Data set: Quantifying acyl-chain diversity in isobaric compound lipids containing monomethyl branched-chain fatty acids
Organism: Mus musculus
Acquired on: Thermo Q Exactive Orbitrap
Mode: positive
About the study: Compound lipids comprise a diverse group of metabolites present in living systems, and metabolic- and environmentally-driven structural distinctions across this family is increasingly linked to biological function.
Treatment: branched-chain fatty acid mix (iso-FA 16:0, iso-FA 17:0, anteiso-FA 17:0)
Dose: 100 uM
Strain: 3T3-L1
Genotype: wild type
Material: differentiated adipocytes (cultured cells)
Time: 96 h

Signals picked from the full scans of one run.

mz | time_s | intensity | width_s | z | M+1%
846.7537 | 786 | 3.1e5 | 2 | 1 | 69
824.7671 | 786 | 3.1e5 | 2 | 1 | 42
848.7682 | 805 | 9.3e5 | 1 | 1 | 56
820.7371 | 805 | 9.1e5 | 1 | 1 | 57
822.7523 | 805 | 9.0e5 | 1 | 1 | 55
850.7829 | 805 | 7.6e5 | 1 | 1 | 54
876.7996 | 805 | 4.8e5 | 1 | 1 | 58
836.7677 | 805 | 4.4e5 | 1 | 1 | 50
846.7530 | 805 | 4.3e5 | 1 | 1 | 58
818.7219 | 805 | 4.2e5 | 1 | 1 | 49
834.7528 | 805 | 3.8e5 | 1 | 1 | 61
408.3099 | 817 | 3.8e5 | 73 | - | -
822.7530 | 820 | 5.6e5 | 1 | 1 | 48
850.7842 | 820 | 5.0e5 | 2 | - | -
820.7375 | 820 | 4.9e5 | 1 | 1 | 62
236.0832 | 821 | 6.0e5 | 22 | - | -
848.7692 | 821 | 7.3e5 | 1 | 1 | 61
822.7529 | 821 | 7.2e5 | 1 | 1 | 50
820.7376 | 821 | 7.0e5 | 1 | 1 | 54
850.7837 | 821 | 6.3e5 | 1 | 1 | 65
876.8006 | 821 | 3.7e5 | 1 | 1 | 68
824.7673 | 821 | 3.3e5 | 1 | 1 | 40
846.7539 | 821 | 3.3e5 | 1 | - | -
834.7535 | 821 | 3.1e5 | 1 | 1 | 63
847.7547 | 821 | 3.1e5 | 1 | - | -
822.7530 | 823 | 5.5e5 | 2 | 1 | 46
848.7692 | 823 | 5.1e5 | 3 | - | -
820.7377 | 823 | 5.0e5 | 2 | 1 | 59
850.7842 | 823 | 4.7e5 | 3 | 1 | 54
820.7373 | 828 | 2.3e6 | 1 | 1 | 56
822.7523 | 828 | 2.3e6 | 1 | 1 | 53
848.7685 | 828 | 2.2e6 | 1 | 1 | 63
850.7831 | 828 | 2.0e6 | 1 | 1 | 51
406.2520 | 828 | 1.6e6 | 243 | 1 | 29
818.7220 | 828 | 1.2e6 | 1 | 1 | 58
846.7536 | 828 | 1.1e6 | 1 | 1 | 71
876.7997 | 828 | 1.1e6 | 1 | 1 | 67
834.7530 | 828 | 1.0e6 | 1 | 1 | 58
836.7681 | 828 | 9.0e5 | 1 | 1 | 58
808.7369 | 828 | 7.1e5 | 1 | 1 | 52
794.7212 | 828 | 6.9e5 | 1 | 1 | 55
874.7844 | 828 | 6.5e5 | 1 | 1 | 67
806.7221 | 828 | 6.5e5 | 1 | 1 | 57
878.8138 | 828 | 6.4e5 | 1 | 1 | 53
862.7840 | 828 | 6.1e5 | 1 | 1 | 67
792.7057 | 828 | 6.0e5 | 1 | 1 | 55
405.2443 | 828 | 5.8e5 | 18 | - | -
864.7984 | 828 | 5.0e5 | 1 | 1 | 55
825.6928 | 828 | 4.8e5 | 1 | 1 | 51
827.7079 | 828 | 3.7e5 | 1 | 1 | 52
832.7372 | 828 | 3.6e5 | 1 | 1 | 71
860.7693 | 828 | 3.1e5 | 1 | 1 | 58
796.7357 | 828 | 3.1e5 | 1 | 1 | 44
810.7510 | 828 | 3.1e5 | 1 | - | -
890.8162 | 828 | 3.0e5 | 1 | 1 | 54
904.8310 | 828 | 3.0e5 | 1 | 1 | 58
363.2521 | 829 | 5.2e5 | 140 | - | -
820.7376 | 830 | 4.9e5 | 2 | 1 | 59
822.7531 | 830 | 4.9e5 | 2 | - | -
678.4702 | 833 | 4.5e5 | 29 | - | -
820.7374 | 833 | 1.1e6 | 1 | 1 | 51
822.7526 | 833 | 1.1e6 | 1 | 1 | 55
848.7687 | 833 | 1.1e6 | 1 | 1 | 61
850.7836 | 833 | 9.4e5 | 1 | 1 | 53
824.7671 | 833 | 5.3e5 | 1 | 1 | 39
846.7538 | 833 | 5.2e5 | 1 | 1 | 64
876.8005 | 833 | 5.2e5 | 1 | 1 | 59
818.7223 | 833 | 5.1e5 | 1 | 1 | 52
834.7536 | 833 | 4.6e5 | 1 | 1 | 57
836.7684 | 833 | 4.5e5 | 1 | 1 | 55
808.7375 | 833 | 3.8e5 | 2 | 1 | 49
862.7842 | 833 | 3.4e5 | 1 | 1 | 62
878.8140 | 833 | 3.1e5 | 1 | 1 | 57
848.7688 | 835 | 6.5e5 | 2 | 1 | 64
820.7374 | 835 | 5.8e5 | 2 | 1 | 61
850.7837 | 835 | 5.6e5 | 2 | 1 | 53
822.7530 | 835 | 5.4e5 | 2 | 1 | 56
876.7999 | 835 | 3.2e5 | 2 | 1 | 62
846.7537 | 835 | 3.1e5 | 2 | 1 | 66
834.7532 | 835 | 3.1e5 | 2 | 1 | 50
820.7376 | 838 | 9.0e5 | 1 | 1 | 53
822.7524 | 838 | 8.6e5 | 1 | 1 | 52
848.7686 | 838 | 8.3e5 | 1 | 1 | 58
850.7839 | 838 | 7.0e5 | 1 | 1 | 57
846.7536 | 838 | 4.1e5 | 1 | 1 | 66
818.7222 | 838 | 4.0e5 | 1 | 1 | 68
876.8000 | 838 | 4.0e5 | 1 | 1 | 57
824.7670 | 838 | 3.8e5 | 1 | 1 | 48
834.7533 | 838 | 3.6e5 | 1 | 1 | 62
836.7683 | 838 | 3.5e5 | 1 | 1 | 54
850.7841 | 843 | 3.2e5 | 4 | - | -
822.7523 | 847 | 2.8e6 | 1 | 1 | 54
820.7374 | 847 | 2.7e6 | 1 | 1 | 54
848.7684 | 847 | 2.4e6 | 1 | 1 | 58
850.7834 | 847 | 2.1e6 | 1 | 1 | 57
824.7667 | 847 | 1.3e6 | 1 | 1 | 48
846.7533 | 847 | 1.2e6 | 1 | 1 | 57
818.7223 | 847 | 1.2e6 | 1 | 1 | 60
876.7994 | 847 | 1.1e6 | 1 | 1 | 62
834.7530 | 847 | 1.1e6 | 1 | 1 | 57
